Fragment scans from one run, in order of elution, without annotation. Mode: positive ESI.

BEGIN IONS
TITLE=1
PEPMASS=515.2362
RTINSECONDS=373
143.014 100
128.062 52
371.172 44
381.092 40
144.020 38
145.007 37
372.169 37
115.020 36
240.913 34
264.868 34
298.119 33
512.328 31
373.160 29
222.259 26
464.165 26
125.146 22
477.231 22
352.162 20
END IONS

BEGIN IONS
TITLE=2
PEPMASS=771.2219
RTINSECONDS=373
750.358 100
444.092 94
502.085 88
226.956 86
243.118 86
367.943 86
675.037 86
752.207 86
280.968 82
120.989 80
129.985 78
419.214 78
652.207 78
371.168 76
357.150 74
436.404 72
523.265 70
241.079 68
END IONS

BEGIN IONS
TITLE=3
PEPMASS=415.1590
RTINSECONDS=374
171.837 100
139.047 98
349.184 93
297.274 88
161.140 79
339.013 79
183.053 74
371.161 72
371.241 67
368.134 62
299.078 59
382.134 53
284.267 52
372.174 48
413.197 43
329.263 38
182.918 17
239.236 9
END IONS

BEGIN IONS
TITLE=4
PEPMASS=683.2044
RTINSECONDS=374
597.325 100
199.094 66
259.121 61
243.114 60
293.044 55
347.175 55
167.204 53
417.273 53
681.420 53
247.209 51
142.057 48
214.116 48
138.864 47
139.082 47
664.924 47
200.100 45
371.171 45
545.992 44
END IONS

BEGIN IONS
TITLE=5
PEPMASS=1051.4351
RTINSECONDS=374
537.394 100
538.392 31
539.385 15
371.171 14
250.316 13
226.951 10
470.317 9
283.924 9
397.228 9
337.246 9
729.730 9
132.986 9
158.964 9
374.042 8
128.951 8
563.396 8
711.788 8
332.747 8
END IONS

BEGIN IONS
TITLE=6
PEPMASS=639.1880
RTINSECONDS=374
371.157 100
553.297 48
318.117 39
357.151 36
501.724 36
222.155 34
306.099 31
185.086 29
301.137 29
365.143 29
593.298 29
155.074 28
226.951 28
274.140 27
362.186 27
635.426 27
128.046 26
266.081 26
END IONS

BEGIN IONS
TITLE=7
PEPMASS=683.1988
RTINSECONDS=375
598.330 100
435.227 64
230.119 62
597.310 55
331.166 52
301.133 52
651.810 40
312.297 39
599.072 39
679.468 39
227.062 38
680.469 38
230.926 38
158.965 36
681.449 36
200.092 35
271.155 34
122.901 32
END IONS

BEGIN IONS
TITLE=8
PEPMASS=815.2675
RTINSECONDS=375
537.394 100
538.395 43
539.391 14
301.137 5
537.524 5
371.148 4
END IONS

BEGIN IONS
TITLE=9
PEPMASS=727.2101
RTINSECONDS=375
371.146 100
301.142 96
243.123 91
419.206 85
107.972 76
453.498 76
695.533 68
371.178 65
375.209 65
369.132 59
540.106 59
274.164 57
372.155 57
663.340 57
370.881 56
388.165 53
463.192 53
595.448 53
END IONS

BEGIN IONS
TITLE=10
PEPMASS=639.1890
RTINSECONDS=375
361.193 100
301.134 69
553.300 61
362.195 60
199.096 43
544.347 36
153.009 33
171.060 32
216.107 32
455.136 32
143.063 31
301.155 31
372.170 31
518.921 31
243.125 30
156.073 28
350.346 28
185.079 28
END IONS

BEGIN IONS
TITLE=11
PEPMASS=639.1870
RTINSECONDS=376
156.075 100
243.115 94
553.312 89
554.304 71
371.160 60
244.131 57
553.149 56
375.204 49
467.959 49
354.152 47
366.159 47
559.807 47
587.490 47
170.089 46
362.186 46
369.189 46
248.211 45
347.194 44
END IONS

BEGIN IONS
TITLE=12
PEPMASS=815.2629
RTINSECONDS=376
537.395 100
538.398 28
539.401 13
371.162 5
END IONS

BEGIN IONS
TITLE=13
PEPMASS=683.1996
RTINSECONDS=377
597.303 100
619.369 95
244.124 79
321.241 73
173.077 70
617.760 70
372.185 68
423.004 62
413.808 60
463.256 58
679.461 58
419.169 55
671.283 55
375.256 53
471.725 52
245.120 51
286.961 51
405.173 51
END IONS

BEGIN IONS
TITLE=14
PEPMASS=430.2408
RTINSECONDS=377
311.293 100
183.177 14
241.945 14
312.296 10
177.005 10
316.862 10
97.103 10
387.197 10
265.906 9
198.095 9
169.119 8
313.304 8
377.894 8
371.168 7
324.324 7
373.142 7
372.163 6
212.941 6
END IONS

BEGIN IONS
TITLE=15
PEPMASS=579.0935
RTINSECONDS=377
301.141 100
302.142 23
302.177 13
303.139 9
207.034 9
185.216 8
536.260 7
266.701 6
281.131 6
181.068 6
301.192 6
371.155 6
250.836 6
300.788 6
367.210 6
525.087 6
112.959 5
292.843 5
END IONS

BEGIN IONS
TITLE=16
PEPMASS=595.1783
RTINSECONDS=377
127.034 100
331.178 91
348.169 89
509.276 86
156.072 74
231.092 47
215.084 45
377.885 44
479.333 44
112.050 43
287.148 42
302.901 42
510.010 42
349.173 41
371.387 41
490.773 41
324.965 40
300.995 39
END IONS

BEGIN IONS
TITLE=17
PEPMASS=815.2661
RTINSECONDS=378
537.393 100
538.396 36
539.396 14
540.378 7
301.139 6
540.134 5
282.952 5
299.040 5
331.184 5
502.112 5
510.765 5
240.147 4
389.177 4
238.005 4
128.962 4
531.284 4
END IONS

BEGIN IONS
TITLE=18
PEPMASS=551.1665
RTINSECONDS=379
465.240 100
171.065 85
287.143 83
215.095 79
466.249 65
244.126 53
170.089 50
127.038 49
201.045 49
140.081 47
185.082 46
102.894 45
107.933 45
357.071 45
337.402 44
199.094 43
215.075 43
142.057 42
END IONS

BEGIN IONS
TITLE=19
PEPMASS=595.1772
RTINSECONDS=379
199.094 100
509.280 66
171.061 54
505.167 47
347.965 43
215.084 40
243.117 40
469.221 40
184.118 36
98.039 35
439.895 35
446.393 33
454.550 33
111.046 32
371.154 32
488.333 32
580.545 32
593.390 32
END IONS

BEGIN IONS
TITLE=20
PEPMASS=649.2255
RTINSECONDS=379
371.171 100
444.326 100
517.285 89
250.174 79
158.969 78
432.856 78
372.160 76
509.232 73
463.311 71
530.734 70
192.011 67
190.044 65
604.402 63
242.928 62
481.295 62
488.012 62
481.247 60
633.024 60
END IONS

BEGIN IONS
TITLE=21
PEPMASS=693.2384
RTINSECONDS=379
419.182 100
558.244 62
577.743 58
301.140 51
152.048 48
135.007 46
385.987 46
344.207 42
371.160 42
504.161 41
252.993 40
616.395 40
357.847 39
385.171 39
224.144 38
229.072 38
420.192 37
423.180 37
END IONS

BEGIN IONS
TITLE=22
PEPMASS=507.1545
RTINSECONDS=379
371.164 100
171.062 68
505.338 59
478.470 54
428.865 50
454.796 50
141.103 49
186.084 49
301.012 49
442.847 46
112.051 44
126.074 44
230.128 43
421.222 42
155.067 41
272.968 41
459.157 41
246.089 40
END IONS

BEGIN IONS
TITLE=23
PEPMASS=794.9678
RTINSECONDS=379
263.065 100
537.158 42
297.072 35
271.799 28
303.215 25
282.086 24
299.075 24
183.053 23
664.359 23
389.153 23
264.072 22
214.095 22
226.963 22
265.075 22
226.028 21
341.208 20
686.831 20
429.748 18
END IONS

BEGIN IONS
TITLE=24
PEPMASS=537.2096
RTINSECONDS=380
121.092 100
369.193 94
165.039 88
456.955 85
423.233 83
225.912 79
355.025 75
373.142 75
216.933 73
358.973 73
156.951 71
243.747 71
263.077 67
297.236 63
301.147 63
371.157 62
307.194 60
383.150 60
END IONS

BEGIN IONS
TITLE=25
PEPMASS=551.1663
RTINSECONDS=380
465.243 100
287.151 82
199.097 74
259.115 71
156.078 69
313.674 64
443.291 62
243.114 58
155.073 56
229.193 52
188.115 47
522.200 47
425.216 46
267.716 44
347.160 41
139.112 40
186.089 38
215.091 38
END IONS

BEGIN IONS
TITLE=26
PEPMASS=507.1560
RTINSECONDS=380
243.114 100
422.222 82
155.068 62
371.166 60
224.004 58
467.408 57
142.060 55
419.675 54
125.057 53
100.975 52
409.270 51
423.223 49
279.089 48
170.091 46
253.843 46
382.173 46
293.119 44
458.168 44
END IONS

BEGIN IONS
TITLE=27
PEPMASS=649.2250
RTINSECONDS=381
525.393 100
633.075 98
213.005 84
393.208 84
481.256 82
389.185 78
278.993 74
118.088 73
132.986 73
443.199 69
601.407 69
566.125 67
631.594 63
565.112 61
261.317 59
285.177 57
371.164 57
247.130 49
END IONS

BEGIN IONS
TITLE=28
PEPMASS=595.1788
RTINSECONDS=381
371.167 100
429.484 89
227.197 78
347.179 75
592.416 68
243.117 59
319.225 59
193.052 57
303.143 57
343.134 57
509.260 57
132.986 56
155.967 56
192.030 56
372.158 56
591.327 51
368.986 49
592.378 48
END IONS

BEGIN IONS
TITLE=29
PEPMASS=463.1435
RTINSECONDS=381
385.290 100
377.198 81
127.039 78
218.148 75
315.269 74
204.887 72
404.172 71
143.027 70
176.994 70
232.046 67
297.178 67
172.961 65
216.037 64
337.158 64
314.732 62
239.173 61
378.191 58
401.170 55
END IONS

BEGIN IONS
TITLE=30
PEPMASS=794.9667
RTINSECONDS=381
263.067 100
297.071 38
264.073 36
537.152 35
538.151 25
555.162 20
298.079 14
371.168 14
398.947 13
281.063 10
313.068 10
196.170 10
230.930 10
539.163 10
175.014 9
224.061 9
220.991 9
113.961 9
END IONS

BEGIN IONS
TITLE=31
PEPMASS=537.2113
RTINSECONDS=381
144.079 100
175.952 100
534.400 96
207.115 94
473.187 92
401.217 90
226.948 83
286.924 83
528.756 83
297.079 81
250.181 79
107.962 77
172.077 77
527.594 77
500.201 75
286.897 69
371.171 69
430.880 67
END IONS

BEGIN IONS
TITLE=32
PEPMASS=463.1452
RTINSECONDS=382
377.201 100
385.300 90
296.715 69
189.072 55
294.987 53
227.053 51
142.058 47
215.090 47
189.006 46
251.010 46
419.341 45
295.229 43
451.763 42
156.072 41
199.102 41
205.044 40
323.665 40
186.092 39
END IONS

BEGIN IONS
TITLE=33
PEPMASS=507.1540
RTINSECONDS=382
371.165 100
127.046 85
461.205 85
461.848 85
222.969 83
505.319 83
504.837 82
341.201 78
419.186 77
463.175 77
421.228 74
156.978 72
142.060 71
495.122 71
223.076 68
276.307 68
374.932 68
396.083 68
END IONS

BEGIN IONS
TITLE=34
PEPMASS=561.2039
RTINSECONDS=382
559.388 100
371.165 96
209.906 87
407.171 80
373.165 75
439.290 75
467.206 75
241.992 73
260.276 73
334.845 73
500.166 70
393.177 66
511.913 64
530.442 61
274.101 59
424.397 57
256.938 55
473.322 55
END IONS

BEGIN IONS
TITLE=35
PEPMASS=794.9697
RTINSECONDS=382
263.069 100
297.073 59
537.151 53
313.066 39
264.073 32
553.139 18
371.162 15
537.392 12
554.133 11
298.078 11
226.061 11
315.087 11
555.154 11
538.143 10
96.082 10
271.101 10
120.108 9
538.403 9
END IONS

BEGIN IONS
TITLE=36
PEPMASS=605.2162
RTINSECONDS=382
373.162 100
407.910 94
158.932 87
369.212 87
201.056 83
537.405 79
278.315 77
437.232 75
177.029 71
257.062 71
159.995 69
221.136 65
175.955 63
601.925 63
515.468 62
265.040 60
371.158 52
411.148 52
END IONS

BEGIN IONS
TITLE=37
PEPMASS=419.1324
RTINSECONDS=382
282.193 100
221.059 83
149.021 77
209.125 75
293.137 75
321.174 72
201.048 70
294.139 68
155.064 66
127.032 64
126.929 62
313.033 51
307.103 45
397.399 43
205.218 38
417.301 36
333.157 17
247.812 9
END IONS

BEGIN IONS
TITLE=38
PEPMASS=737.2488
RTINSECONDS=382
226.951 100
538.387 100
197.122 94
371.169 88
227.227 79
730.871 67
219.057 65
387.154 65
553.107 64
696.095 61
364.880 59
479.172 59
437.228 58
556.797 55
372.155 53
129.983 52
537.401 50
440.159 47
END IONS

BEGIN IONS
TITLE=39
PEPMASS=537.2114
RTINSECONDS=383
383.158 100
154.065 96
134.996 92
127.037 85
233.136 81
402.158 77
429.695 75
518.513 75
371.165 73
139.077 71
320.764 71
128.957 69
298.920 69
447.016 67
369.216 63
399.182 63
358.145 62
285.180 60
END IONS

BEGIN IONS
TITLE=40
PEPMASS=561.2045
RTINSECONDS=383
434.075 100
499.342 94
429.468 88
317.120 85
371.161 85
326.244 83
337.388 81
230.143 79
297.267 77
331.184 77
393.204 73
483.224 73
558.960 69
186.889 67
219.072 67
316.957 63
430.310 63
497.134 63
END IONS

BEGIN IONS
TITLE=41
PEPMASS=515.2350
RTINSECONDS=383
143.017 100
371.155 72
115.024 36
321.916 33
144.019 31
348.976 31
349.292 31
505.718 30
133.039 29
177.161 29
144.079 29
178.071 29
302.157 29
405.498 29
186.049 28
353.654 28
177.941 27
447.176 27
END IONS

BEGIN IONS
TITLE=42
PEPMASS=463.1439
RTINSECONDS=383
419.184 100
156.077 74
219.986 71
185.008 68
314.846 68
127.039 61
215.084 61
124.959 60
244.967 58
337.161 57
295.007 54
401.164 54
383.153 51
407.830 51
141.046 50
335.275 50
396.114 50
98.031 49
END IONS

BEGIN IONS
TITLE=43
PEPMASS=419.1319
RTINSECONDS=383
234.058 100
371.245 94
417.314 88
416.200 86
401.169 82
357.234 80
229.115 74
293.139 74
250.165 72
296.208 70
407.983 64
321.138 62
334.175 58
END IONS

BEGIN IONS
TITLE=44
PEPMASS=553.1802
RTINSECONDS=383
551.358 100
188.066 26
199.091 20
259.105 18
354.688 18
419.247 18
551.143 17
371.157 16
399.274 16
473.349 16
171.837 15
313.174 15
458.288 15
549.019 15
542.482 15
304.156 14
245.831 13
369.139 13
END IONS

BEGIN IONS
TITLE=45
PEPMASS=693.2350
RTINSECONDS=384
326.852 100
691.466 94
371.184 91
252.994 89
372.166 87
216.924 85
173.079 83
355.052 83
475.133 83
402.194 81
261.240 79
439.136 79
229.115 77
220.923 74
294.945 74
371.159 72
689.902 72
518.047 68
END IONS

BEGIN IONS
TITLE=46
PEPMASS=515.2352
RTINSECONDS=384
161.026 100
371.167 86
143.015 74
161.052 59
115.023 58
116.023 52
363.862 52
133.037 51
105.006 49
133.081 48
144.028 47
383.451 47
397.165 46
449.232 45
145.012 40
313.195 40
135.023 38
468.416 38
END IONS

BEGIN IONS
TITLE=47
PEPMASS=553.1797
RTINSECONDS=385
551.357 100
210.971 22
112.051 19
215.084 19
371.154 18
422.841 18
286.880 17
549.402 16
245.185 16
199.088 15
395.837 14
551.643 14
550.625 13
474.331 11
543.284 11
479.238 9
532.888 9
551.424 8
END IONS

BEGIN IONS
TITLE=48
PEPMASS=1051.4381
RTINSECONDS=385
537.393 100
538.399 27
539.394 24
524.276 5
538.171 5
280.074 5
537.501 5
371.159 5
514.818 4
409.250 4
703.086 4
END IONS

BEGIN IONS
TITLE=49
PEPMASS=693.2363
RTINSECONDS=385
401.265 100
371.165 98
576.243 93
346.249 85
311.275 84
274.893 80
373.958 75
606.181 69
221.975 67
319.952 67
456.045 65
539.362 65
351.964 64
372.178 64
307.250 62
343.226 62
685.494 62
134.093 60
END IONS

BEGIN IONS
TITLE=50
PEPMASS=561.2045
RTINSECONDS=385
371.169 100
155.106 94
356.350 89
294.874 87
359.959 85
554.189 81
357.147 77
165.088 74
220.929 68
277.181 68
509.534 68
503.331 64
435.478 53
469.562 40
557.070 40
449.262 38
373.258 28
373.712 21
END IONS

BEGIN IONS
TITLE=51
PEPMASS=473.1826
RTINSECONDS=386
250.298 100
161.092 92
129.863 90
127.981 88
172.961 84
381.193 84
269.207 80
142.937 78
172.122 76
423.107 74
283.231 70
135.016 66
371.172 64
107.964 62
405.157 62
471.336 62
117.954 60
208.935 56
END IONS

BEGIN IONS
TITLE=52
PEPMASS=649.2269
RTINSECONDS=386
339.161 100
402.366 100
371.152 92
156.951 88
372.174 88
271.137 87
646.633 87
261.224 83
472.577 83
549.215 79
496.886 77
646.258 71
359.143 67
120.086 65
262.222 65
235.995 63
461.130 63
647.316 63
END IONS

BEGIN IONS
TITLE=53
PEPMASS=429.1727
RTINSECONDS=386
311.296 100
313.309 65
215.137 56
145.962 53
152.141 53
312.297 53
214.110 50
324.342 49
381.920 49
217.173 48
261.127 48
345.246 46
385.175 45
216.816 43
346.234 42
257.017 40
386.982 38
427.342 37
END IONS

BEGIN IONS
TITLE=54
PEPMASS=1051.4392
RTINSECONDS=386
537.395 100
538.398 36
539.393 14
540.399 5
END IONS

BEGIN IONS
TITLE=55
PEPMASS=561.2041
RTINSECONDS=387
371.161 100
160.126 88
413.273 79
357.102 77
425.841 77
407.729 71
491.854 68
530.638 68
267.225 67
349.188 67
378.954 67
334.692 65
345.367 64
372.174 64
493.404 62
135.952 61
462.263 59
489.354 59
END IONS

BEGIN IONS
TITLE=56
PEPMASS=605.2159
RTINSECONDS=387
537.394 100
160.938 94
425.295 89
249.174 84
371.164 84
250.965 79
205.891 73
508.047 70
362.989 68
524.553 68
605.220 68
250.168 67
565.968 65
504.519 60
365.926 57
592.062 57
603.600 57
577.011 56
END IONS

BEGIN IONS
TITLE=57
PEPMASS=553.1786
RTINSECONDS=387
551.361 100
133.085 50
258.999 42
313.168 41
135.002 40
465.259 39
136.005 35
129.981 32
357.120 29
550.516 28
508.604 25
345.249 18
508.420 16
121.098 12
506.284 11
490.107 4
END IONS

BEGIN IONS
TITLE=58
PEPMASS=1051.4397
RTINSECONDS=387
537.392 100
538.395 23
539.395 13
END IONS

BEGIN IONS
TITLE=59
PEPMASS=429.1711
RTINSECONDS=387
141.060 100
115.967 94
311.285 92
205.126 80
123.124 76
287.230 75
311.074 69
311.208 67
372.166 67
313.205 57
371.157 55
312.286 51
290.729 43
312.769 25
END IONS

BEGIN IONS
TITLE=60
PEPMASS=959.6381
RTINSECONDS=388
372.846 100
711.379 83
857.873 78
617.073 77
289.942 73
135.002 72
294.942 68
761.405 67
158.962 65
727.162 65
519.814 63
372.158 60
705.996 60
196.061 58
330.178 58
395.211 58
422.816 58
546.294 58
END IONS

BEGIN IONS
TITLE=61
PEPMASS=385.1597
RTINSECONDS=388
235.027 100
159.080 98
256.207 84
161.808 82
382.375 80
324.331 70
267.082 25
END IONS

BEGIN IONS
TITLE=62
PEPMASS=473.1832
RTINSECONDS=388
390.179 100
453.286 98
461.677 98
470.217 98
194.110 96
387.158 93
279.169 89
429.290 87
165.054 80
281.051 80
126.880 78
230.137 71
169.013 64
281.896 53
441.365 47
207.066 44
351.680 11
END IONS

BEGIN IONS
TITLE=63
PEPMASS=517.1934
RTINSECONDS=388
143.015 100
115.019 90
223.106 77
133.033 56
145.019 49
163.073 47
365.097 41
396.142 41
241.005 38
345.982 37
347.873 36
371.172 35
104.996 34
215.134 34
236.953 34
361.035 34
423.430 34
135.079 33
END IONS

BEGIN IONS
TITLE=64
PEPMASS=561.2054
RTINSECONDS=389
281.305 100
514.280 100
334.845 88
470.429 88
558.348 88
536.039 80
554.437 80
345.723 76
371.341 76
549.243 76
315.877 72
444.667 70
309.914 64
383.053 64
343.137 62
489.949 62
168.070 60
372.166 60
END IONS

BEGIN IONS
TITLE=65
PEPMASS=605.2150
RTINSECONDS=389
573.303 100
264.030 92
477.113 80
96.862 78
197.967 71
311.218 62
331.227 62
184.891 54
295.297 54
603.713 54
266.877 52
369.162 51
456.147 49
538.378 46
111.059 45
371.157 43
501.358 43
537.736 42
END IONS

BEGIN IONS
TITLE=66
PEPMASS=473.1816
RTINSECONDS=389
172.114 100
400.762 84
272.147 82
471.371 76
106.027 75
172.082 75
274.998 75
390.140 73
311.303 65
115.965 61
215.128 61
252.994 61
451.217 61
405.169 57
169.065 49
253.884 49
329.166 49
388.173 49
END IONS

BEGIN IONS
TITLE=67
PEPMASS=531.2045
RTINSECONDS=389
143.018 100
330.894 52
251.164 48
128.957 46
243.943 46
105.002 43
135.005 43
144.012 42
377.213 40
519.361 37
250.178 36
159.077 34
238.137 32
283.257 23
380.976 22
529.355 21
159.188 9
465.242 5
END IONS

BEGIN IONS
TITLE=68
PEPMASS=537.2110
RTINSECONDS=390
535.342 100
513.960 91
482.148 73
351.140 70
136.926 68
458.083 65
362.194 64
184.164 62
278.033 62
479.242 62
371.173 61
370.218 59
401.213 59
533.940 55
534.331 55
535.385 55
278.215 53
311.254 52
END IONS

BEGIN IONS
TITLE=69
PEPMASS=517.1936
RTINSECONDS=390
143.016 100
115.021 75
144.020 34
378.118 29
280.141 27
118.121 26
116.846 23
294.351 23
143.053 23
192.950 23
186.081 22
104.998 22
133.026 21
175.950 21
422.047 21
184.886 20
435.203 20
456.891 19
END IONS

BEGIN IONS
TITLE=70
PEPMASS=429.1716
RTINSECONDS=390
311.290 100
169.039 38
345.238 37
358.416 29
312.303 28
271.052 28
371.158 28
318.717 27
313.297 26
367.215 26
297.257 23
180.079 22
208.007 22
120.853 20
161.019 19
365.185 19
396.781 13
372.078 11
END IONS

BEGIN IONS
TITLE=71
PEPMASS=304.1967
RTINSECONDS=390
212.235 100
302.205 48
221.977 5
END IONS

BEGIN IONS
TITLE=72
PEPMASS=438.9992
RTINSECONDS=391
371.161 100
437.239 65
245.142 54
161.135 44
372.162 38
403.181 32
268.835 31
142.932 27
373.215 24
366.136 21
156.020 5
284.230 5
407.263 5
END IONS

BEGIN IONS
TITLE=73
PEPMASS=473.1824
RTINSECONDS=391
253.174 100
325.274 81
327.306 81
368.708 81
261.243 77
403.183 75
124.082 73
136.126 73
414.310 73
268.913 67
380.238 67
420.001 63
330.887 62
379.354 62
149.025 60
192.058 56
277.171 56
201.051 48
END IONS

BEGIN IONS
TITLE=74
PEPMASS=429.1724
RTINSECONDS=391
311.292 100
410.322 43
363.293 41
202.040 40
260.948 36
312.299 32
157.096 31
427.433 31
189.077 29
225.159 27
245.868 27
385.222 27
264.949 25
417.822 25
339.259 24
262.796 23
342.942 19
180.921 18
END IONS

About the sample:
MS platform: maXis
Preparation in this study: Compounds diluted from 10 mM DMSO stock into methanol to 10 µM; Kinetex C18 column, 7 min water-acetonitrile gradient with 0.1% formic acid, Bruker maXis qTOF, positive ESI, data-dependent MS/MS.
Material: ELEGANTISSINE
Run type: standard
Method: Bruker maXis qTOF, C18, positive ESI, data-dependent MS/MS
Extract: methanol
Data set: Pretwick Phytochemical Library (NIH)
Repository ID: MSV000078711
